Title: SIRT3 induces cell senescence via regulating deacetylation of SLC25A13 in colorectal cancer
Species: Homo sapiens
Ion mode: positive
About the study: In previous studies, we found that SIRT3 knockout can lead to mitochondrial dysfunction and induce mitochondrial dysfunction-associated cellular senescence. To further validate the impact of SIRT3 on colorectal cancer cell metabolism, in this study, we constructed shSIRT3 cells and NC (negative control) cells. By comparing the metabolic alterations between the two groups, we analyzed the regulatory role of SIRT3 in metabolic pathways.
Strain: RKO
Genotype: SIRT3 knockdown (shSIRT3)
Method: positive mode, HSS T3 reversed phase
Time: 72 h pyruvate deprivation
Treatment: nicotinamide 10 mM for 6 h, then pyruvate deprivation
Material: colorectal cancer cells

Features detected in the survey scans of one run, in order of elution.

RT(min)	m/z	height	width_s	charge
11.25	529.3092	3.5e5	40	-
11.27	80.0498	4.2e6	67	-
11.27	400.3398	3.3e6	4	1
11.27	288.6393	3.3e6	16	1
11.27	207.0165	1.4e6	71	-
11.27	214.0884	1.2e6	4	-
11.27	195.1370	5.8e5	4	-
11.27	290.1411	5.7e5	13	-
11.27	549.3122	4.7e5	7	-
11.27	522.3005	3.2e5	14	-
11.28	560.3087	7.4e5	12	-
11.28	91.5047	6.9e5	74	-
11.28	447.1988	6.6e5	5	-
11.28	550.3124	3.9e5	13	-
11.28	496.2648	3.5e5	16	-
11.30	351.3211	7.2e5	4	-
11.30	226.0109	4.7e5	49	-
11.30	298.6449	4.2e5	17	-
11.30	673.1492	4.0e5	10	-
11.30	311.1505	3.5e5	7	-
11.31	158.1532	4.9e6	5	1
11.31	131.5330	2.8e6	66	-
11.31	159.0797	1.4e6	6	-
11.31	181.0135	1.3e6	79	-
11.31	96.8412	9.2e5	11	-
11.31	121.0229	7.7e5	69	-
11.31	111.5188	7.7e5	38	-
11.31	302.2130	6.4e5	4	-
11.31	572.3677	6.2e5	13	-
11.31	183.0091	5.8e5	45	-
11.31	506.3218	4.3e5	31	-
11.31	354.3345	4.0e5	4	-
11.33	355.0615	6.0e5	4	-
11.36	141.9827	2.3e6	85	-
11.36	426.3552	1.6e6	4	-
11.36	132.5307	1.3e6	49	-
11.36	357.0167	5.3e5	5	-
11.36	359.0137	4.0e5	4	-
11.38	133.0641	1.4e6	4	-
11.38	408.3213	8.1e5	16	-
11.38	270.3141	4.9e5	4	-
11.38	498.3164	4.8e5	4	-
11.39	431.2041	2.7e6	5	1
11.39	408.2909	1.2e6	4	-
11.39	371.3246	1.1e6	5	-
11.39	448.2301	7.5e5	4	-
11.39	546.3187	6.0e5	5	-
11.39	588.3570	5.1e5	4	-
11.39	652.2197	5.0e5	16	-
11.39	277.1781	4.1e5	4	-
11.39	635.1935	4.0e5	15	-
11.39	363.1807	4.0e5	21	-
11.39	392.7303	4.0e5	34	-
11.39	406.7455	3.3e5	14	-
11.39	516.3057	3.1e5	4	-
11.41	110.5216	1.7e6	8	-
11.41	453.1858	1.4e6	5	-
11.41	657.1752	1.3e6	6	1
11.41	308.0385	5.1e5	15	-
11.41	271.2254	4.3e5	40	-
11.41	476.2619	3.7e5	4	-
11.41	155.9927	3.5e5	16	-
11.41	798.5347	3.2e5	23	-
11.42	96.8416	8.4e5	11	-
11.42	112.5195	6.2e5	18	-
11.42	265.2673	4.3e5	14	-
11.44	426.2591	1.6e6	5	-
11.44	415.2092	1.4e6	4	-
11.44	402.3918	5.4e5	4	-
11.44	132.0347	3.8e5	59	-
11.44	296.2568	3.3e5	18	-
11.45	480.3424	3.9e6	16	1
11.45	440.4074	1.7e6	4	-
11.45	316.2829	8.1e5	5	-
11.45	100.0577	8.0e5	39	-
11.45	467.3306	3.5e5	18	-
11.47	368.3503	8.2e5	5	-
11.47	362.2705	3.5e5	5	-
11.48	314.3399	1.5e6	5	-
11.48	374.3609	7.3e5	5	-
11.48	410.0480	5.6e5	5	-
11.50	156.1196	5.3e6	37	1
11.50	466.3273	1.4e6	23	-
11.50	348.2879	4.6e5	19	-
11.50	172.1688	4.0e5	4	-
11.51	330.2442	1.4e6	25	-
11.51	209.1526	3.4e5	5	-
11.53	98.9841	3.6e6	3	-
11.53	501.2782	1.3e6	10	-
11.53	128.0885	1.0e6	24	-
11.53	385.3404	6.5e5	4	-
11.53	356.3503	3.5e5	4	-
11.54	270.3140	2.7e6	5	1
11.54	211.2075	9.1e5	39	-
11.54	227.2106	8.6e5	4	-
11.56	550.3838	2.8e6	22	1
11.56	250.9988	2.5e6	5	-
11.56	140.0101	1.8e6	4	-
11.56	252.9958	1.5e6	5	-
11.56	174.9913	8.8e5	4	-
11.56	360.3605	6.3e5	4	-
11.56	372.0640	5.1e5	4	-
11.56	227.1994	5.0e5	12	-
11.56	374.0611	4.4e5	4	-
11.57	297.1316	3.8e6	4	1
11.57	316.2829	1.7e6	4	-
11.57	768.5476	1.3e6	23	1
11.57	133.0641	1.3e6	4	-
11.57	339.3433	1.1e6	49	-
11.57	298.2725	1.1e6	4	-
11.57	274.1820	9.7e5	6	-
11.57	764.5179	3.3e5	8	-
11.57	796.6111	3.1e5	10	-
11.59	431.2041	4.2e6	4	1
11.59	453.1859	2.1e6	4	1
11.59	448.2294	9.8e5	4	-
11.59	316.3073	8.3e5	19	2
11.59	450.2589	5.1e5	5	-
11.59	336.2761	4.7e5	26	-
11.59	427.3759	4.0e5	207	-
11.60	245.7319	1.7e6	13	2
11.60	247.1384	1.2e6	4	-
11.60	187.9995	6.5e5	15	-
11.62	500.2746	4.8e6	10	-
11.62	265.2512	4.1e6	17	-
11.62	796.5647	2.4e6	4	-
11.62	449.3460	2.0e6	4	-
11.62	110.5216	1.9e6	18	-
11.62	269.2459	1.8e6	3	-
11.62	477.2781	9.5e5	10	-
11.62	393.7382	8.4e5	34	-
11.62	248.1386	7.2e5	17	-
11.62	110.5184	4.9e5	36	-
11.62	384.2575	4.4e5	9	-
11.62	268.6520	4.2e5	13	-
11.62	331.2475	3.9e5	16	-
11.62	512.3595	3.6e5	4	-
11.63	751.5065	1.7e6	4	-
11.63	789.4628	1.7e6	4	1
11.63	394.2674	1.4e6	4	-
11.63	391.2821	6.5e5	22	-
11.63	410.0481	6.3e5	10	-
11.63	303.6427	5.2e5	3	-
11.63	721.5827	3.4e5	10	-
11.65	135.0797	3.6e6	3	-
11.65	492.3063	2.8e6	17	1
11.65	935.6048	1.2e6	4	-
11.65	411.3557	9.6e5	3	-
11.65	211.5420	5.5e5	23	-
11.65	284.3297	5.5e5	5	-
11.66	311.2562	2.5e6	5	1
11.66	882.5082	2.2e6	3	1
11.66	812.4404	2.0e6	3	-
11.66	282.1291	1.8e6	5	2
11.66	91.0544	1.5e6	4	-
11.66	866.4758	1.4e6	3	-
11.66	299.1473	1.1e6	4	-
11.66	377.2260	1.0e6	19	2
11.66	397.1989	8.4e5	4	-
11.66	82.0528	6.5e5	76	-
11.66	105.0698	6.4e5	11	-
11.66	673.5242	3.6e5	40	-
11.67	281.1369	3.5e6	4	1
11.67	851.3927	2.7e6	3	1
11.67	104.1069	2.2e6	7	-
11.67	867.3665	2.2e6	3	-
11.67	107.0854	1.9e6	7	-
11.67	255.5809	1.6e6	3	-
11.67	584.3163	1.4e6	5	1
11.67	119.0829	1.4e6	4	-
11.67	846.4372	1.2e6	3	-
11.67	506.2622	9.8e5	5	-
11.67	196.0159	9.5e5	8	-
11.67	457.4704	8.9e5	6	-
11.67	276.0941	7.8e5	3	-
11.67	266.2544	7.4e5	17	-
11.67	413.2131	6.7e5	3	-
11.67	226.6254	5.9e5	20	-
11.67	247.2408	5.6e5	7	-
11.67	295.1162	5.6e5	3	-
11.67	359.3041	4.1e5	12	-
11.67	279.2304	3.1e5	14	-
11.69	476.2749	3.3e6	10	-
11.69	84.5084	2.9e6	23	-
11.69	542.3213	2.2e6	5	1
11.69	229.2389	1.5e6	5	-
11.69	336.1552	1.1e6	4	-
11.69	504.3401	8.0e5	9	-
11.69	893.2428	6.9e5	10	-
11.69	308.2202	6.4e5	4	-
11.69	410.3827	5.8e5	22	-
11.69	283.2618	4.9e5	17	-
11.69	111.0439	3.3e5	6	-
11.70	338.3398	4.2e6	51	-
11.70	96.8413	1.7e6	11	-
11.70	140.0700	4.0e5	14	-
11.72	231.1514	4.5e6	4	-
11.72	238.0342	2.6e6	4	-
11.72	548.3683	1.0e6	14	-
11.72	199.1796	5.0e5	7	-
